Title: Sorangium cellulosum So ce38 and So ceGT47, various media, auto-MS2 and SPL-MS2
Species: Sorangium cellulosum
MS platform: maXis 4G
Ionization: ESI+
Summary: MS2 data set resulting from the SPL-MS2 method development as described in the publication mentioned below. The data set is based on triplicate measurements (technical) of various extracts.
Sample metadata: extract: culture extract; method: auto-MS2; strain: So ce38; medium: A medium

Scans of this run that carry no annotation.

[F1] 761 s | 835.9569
STRONG, over 20%	289.2159, 290.2191, 418.2944
MEDIUM, 5 to 20%	156.1029, 291.2237, 419.2957
WEAK, up to 5%	157.1047, 263.2010, 264.2043, 420.3032

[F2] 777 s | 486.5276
STRONG, over 20%	357.2386
MEDIUM, 5 to 20%	152.0693, 358.2430, 359.2417

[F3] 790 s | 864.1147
STRONG, over 20%	303.2323, 432.3108
MEDIUM, 5 to 20%	304.2354, 433.3136
WEAK, up to 5%	156.1027, 175.1482, 263.2006, 305.2381

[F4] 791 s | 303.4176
STRONG, over 20%	173.1328, 175.1489, 188.1555, 189.1653, 247.1688, 263.2026, 277.2140

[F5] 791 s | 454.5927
STRONG, over 20%	325.2134
MEDIUM, 5 to 20%	152.0669, 284.1600, 326.2154, 340.2262, 341.1781, 342.1838

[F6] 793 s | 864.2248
STRONG, over 20%	303.2328
MEDIUM, 5 to 20%	304.2356, 432.3109
WEAK, up to 5%	156.1028, 305.2379, 433.3139

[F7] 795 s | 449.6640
STRONG, over 20%	303.2313, 304.2351, 341.1764
MEDIUM, 5 to 20%	147.1157, 156.1032, 157.1055, 159.1182, 175.1487, 233.1535, 432.3100

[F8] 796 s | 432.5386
STRONG, over 20%	175.1485, 303.2318, 304.2348
MEDIUM, 5 to 20%	147.1180
WEAK, up to 5%	156.1025, 173.1317, 176.1523, 189.1635, 263.1979, 305.2372

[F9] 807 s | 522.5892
STRONG, over 20%	184.0733
MEDIUM, 5 to 20%	185.0793, 258.1093, 339.2889, 504.3416
WEAK, up to 5%	340.2928, 432.3086, 495.3251, 505.3452

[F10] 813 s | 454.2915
STRONG, over 20%	454.2911
MEDIUM, 5 to 20%	325.2137

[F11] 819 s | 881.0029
STRONG, over 20%	303.2313, 304.2343, 432.3088, 454.2920
MEDIUM, 5 to 20%	433.3120, 455.2948
WEAK, up to 5%	156.1015, 195.1381, 263.2002, 305.2383

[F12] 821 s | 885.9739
STRONG, over 20%	454.2917, 455.2939
MEDIUM, 5 to 20%	432.3095
WEAK, up to 5%	303.2307, 304.2351, 433.3145, 434.3137, 456.2988, 727.5405, 880.6415
